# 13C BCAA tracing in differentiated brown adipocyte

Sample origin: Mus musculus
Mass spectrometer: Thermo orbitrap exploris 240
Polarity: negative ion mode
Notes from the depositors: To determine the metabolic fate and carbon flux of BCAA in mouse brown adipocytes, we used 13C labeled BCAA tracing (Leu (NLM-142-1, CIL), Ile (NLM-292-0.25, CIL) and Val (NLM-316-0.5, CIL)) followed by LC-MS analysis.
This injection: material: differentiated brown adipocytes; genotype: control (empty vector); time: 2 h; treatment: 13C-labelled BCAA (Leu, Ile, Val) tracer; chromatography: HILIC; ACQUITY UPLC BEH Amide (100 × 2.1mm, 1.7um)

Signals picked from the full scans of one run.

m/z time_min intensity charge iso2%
366.1086 5.06 1.8e5 - -
276.0660 5.06 1.7e5 - -
194.0662 5.06 1.7e5 - -
125.8992 5.06 1.6e5 - -
222.0983 5.06 1.6e5 - -
318.0613 5.06 1.5e5 - -
326.1096 5.06 1.5e5 - -
131.0350 5.06 1.4e5 - -
212.8348 5.06 1.3e5 - -
453.1936 5.06 1.3e5 - -
300.1139 5.06 1.2e5 - -
267.0836 5.06 1.2e5 - -
227.0674 5.06 1.2e5 - -
221.0850 5.06 1.2e5 - -
127.8974 5.06 1.1e5 - -
149.0456 5.06 1.1e5 - -
346.0250 5.06 1.1e5 - -
311.1784 5.06 1.1e5 - -
310.1510 5.06 1.0e5 - -
212.0905 5.06 1.0e5 - -
235.9537 5.06 9.5e4 - -
398.1610 5.06 8.4e4 - -
134.1009 5.06 8.0e4 - -
315.1677 5.06 8.0e4 - -
223.7985 5.06 8.0e4 - -
441.1185 5.06 7.7e4 - -
252.0862 5.06 7.4e4 - -
310.1145 5.06 7.4e4 - -
377.2070 5.06 7.3e4 - -
111.0313 5.06 7.2e4 - -
134.0919 5.06 7.2e4 - -
202.0736 5.08 3.4e5 - -
376.0996 5.08 1.2e5 - -
191.0198 5.08 7.9e4 - -
187.0420 5.09 6.9e5 - -
209.9491 5.09 1.9e5 - -
161.0092 5.09 1.7e5 - -
186.0456 5.09 1.5e5 - -
254.0748 5.09 9.9e4 - -
360.1218 5.09 8.2e4 - -
277.0738 5.09 7.1e4 - -
330.1157 5.11 5.7e5 - -
165.0750 5.11 3.9e5 - -
303.0966 5.11 2.7e5 - -
88.0403 5.11 1.5e5 - -
192.9585 5.11 1.1e5 - -
160.0615 5.12 4.2e5 - -
202.0722 5.13 8.7e5 - -
155.0018 5.13 7.3e5 - -
406.1524 5.13 2.9e5 - -
278.0592 5.13 2.0e5 - -
281.0887 5.13 1.8e5 - -
202.0654 5.13 1.6e5 - -
379.1718 5.13 1.5e5 - -
517.1547 5.13 9.8e4 - -
292.0360 5.13 9.6e4 - -
366.0639 5.13 7.8e4 - -
445.1998 5.15 1.1e6 - -
202.0837 5.15 9.1e5 - -
88.0404 5.15 8.0e5 - -
332.0966 5.15 7.5e5 1 -
203.0743 5.15 5.3e5 - -
318.0289 5.15 4.2e5 - -
203.0872 5.15 3.6e5 - -
435.1984 5.15 3.4e5 - -
202.0699 5.15 3.1e5 - -
202.0886 5.15 2.9e5 - -
376.0923 5.15 2.9e5 - -
202.0266 5.15 2.1e5 1 -
475.1701 5.15 1.9e5 - -
535.1818 5.15 1.9e5 - -
202.0903 5.15 1.9e5 - -
382.1093 5.15 1.8e5 - -
202.0634 5.15 1.7e5 - -
202.0970 5.15 1.7e5 - -
202.0603 5.15 1.7e5 - -
300.0942 5.15 1.7e5 - -
202.0946 5.15 1.6e5 - -
319.0552 5.15 1.6e5 - -
194.0458 5.15 1.3e5 - -
678.2924 5.15 1.3e5 - -
112.0517 5.15 1.2e5 - -
522.1792 5.15 1.1e5 - -
694.2714 5.15 1.1e5 - -
360.1147 5.15 1.1e5 - -
700.2889 5.15 1.0e5 - -
306.1308 5.15 9.9e4 - -
538.1567 5.15 8.4e4 - -
316.0716 5.15 7.4e4 - -
544.1737 5.15 7.2e4 - -
245.0434 5.18 7.4e5 - -
187.0420 5.18 4.1e5 - -
75.0088 5.18 3.7e5 - -
247.0405 5.18 2.5e5 - -
209.0668 5.18 9.1e4 - -
176.9811 5.18 7.1e4 - -
272.0625 5.19 6.9e5 - -
428.1772 5.20 3.0e5 - -
316.0808 5.20 1.6e5 - -
458.0958 5.20 9.1e4 - -
352.0477 5.20 7.7e4 - -
641.0909 5.20 7.1e4 - -
444.2036 5.22 4.1e5 - -
244.0998 5.22 3.4e5 - -
460.1995 5.22 2.8e5 - -
182.0319 5.22 2.1e5 - -
480.1659 5.22 1.5e5 - -
364.1238 5.22 1.4e5 - -
319.1152 5.22 8.4e4 - -
300.0278 5.22 8.3e4 - -
298.0298 5.22 8.1e4 - -
276.0621 5.23 6.7e5 - -
203.0856 5.23 5.5e5 - -
219.1009 5.23 5.2e5 - -
203.0866 5.23 4.9e5 - -
321.0810 5.23 3.8e5 - -
385.0725 5.23 2.8e5 - -
146.0823 5.23 2.7e5 - -
282.0967 5.23 2.5e5 - -
379.1719 5.23 2.0e5 - -
372.1772 5.23 1.9e5 - -
134.8947 5.23 1.6e5 - -
377.1998 5.23 1.2e5 - -
201.0710 5.23 1.1e5 - -
71.0502 5.23 1.1e5 - -
223.7983 5.23 1.0e5 - -
134.8663 5.23 9.9e4 - -
316.1711 5.23 9.5e4 - -
201.0585 5.23 9.3e4 - -
409.1286 5.23 8.5e4 - -
201.0070 5.23 7.5e4 - -
160.0615 5.25 6.0e5 - -
299.2286 5.25 5.1e5 - -
295.2044 5.25 3.2e5 - -
132.8680 5.25 3.0e5 - -
125.9004 5.25 3.0e5 - -
232.0955 5.25 2.8e5 - -
371.1899 5.25 2.6e5 - -
355.2123 5.25 2.1e5 - -
179.0381 5.25 2.0e5 - -
234.0844 5.25 1.8e5 - -
96.9698 5.25 1.7e5 - -
125.8991 5.25 1.7e5 - -
242.0784 5.25 1.6e5 - -
134.8649 5.25 1.5e5 - -
153.0671 5.25 1.4e5 - -
176.1000 5.25 1.2e5 - -
134.1009 5.25 1.1e5 - -
198.0904 5.25 1.1e5 - -
228.1548 5.25 1.0e5 - -
134.0919 5.25 9.3e4 - -
194.0663 5.25 8.8e4 - -
453.1940 5.25 7.2e4 - -
98.9669 5.25 7.2e4 - -
112.0153 5.25 7.1e4 - -
216.0878 5.26 7.4e5 - -
294.0969 5.26 7.0e5 - -
278.1193 5.26 6.2e5 - -
115.0037 5.26 2.9e5 - -
221.0851 5.26 1.6e5 - -
228.0840 5.26 1.6e5 - -
279.0836 5.26 1.3e5 - -
300.1136 5.26 1.1e5 - -
318.1045 5.26 9.3e4 - -
126.0561 5.26 8.3e4 - -
275.0347 5.26 7.8e4 - -
197.0430 5.28 4.9e5 1 -
376.0997 5.28 1.6e5 - -
360.1218 5.28 1.6e5 - -
283.0785 5.30 2.9e5 1 -
99.0064 5.30 8.0e4 - -
202.0292 5.32 8.2e4 - -
307.1124 5.33 4.2e5 1 -
351.1016 5.33 2.6e5 1 -
354.0738 5.33 2.2e5 - -
238.0834 5.33 2.2e5 - -
357.0483 5.33 1.5e5 - -
259.0937 5.33 1.0e5 1 15
308.0480 5.33 9.6e4 - -
430.0602 5.33 7.6e4 - -
330.0300 5.33 7.5e4 - -
335.0670 5.35 6.9e5 - -
185.0126 5.35 8.2e4 - -
235.9537 5.36 1.3e5 - -
230.0469 5.37 4.0e5 - -
306.0332 5.37 3.1e5 1 -
233.0214 5.37 2.8e5 - -
290.0556 5.37 2.8e5 - -
182.0319 5.37 2.4e5 - -
285.0941 5.37 1.1e5 - -
388.0361 5.37 1.1e5 - -
372.0585 5.37 1.0e5 - -
319.0769 5.37 8.8e4 - -
371.0514 5.37 7.4e4 - -
296.0989 5.39 2.4e5 1 -
227.0674 5.39 1.9e5 1 -
141.0558 5.39 7.2e4 - -
398.1234 5.39 7.2e4 - -
146.0459 5.40 2.5e5 - -
487.2134 5.40 7.4e4 - -
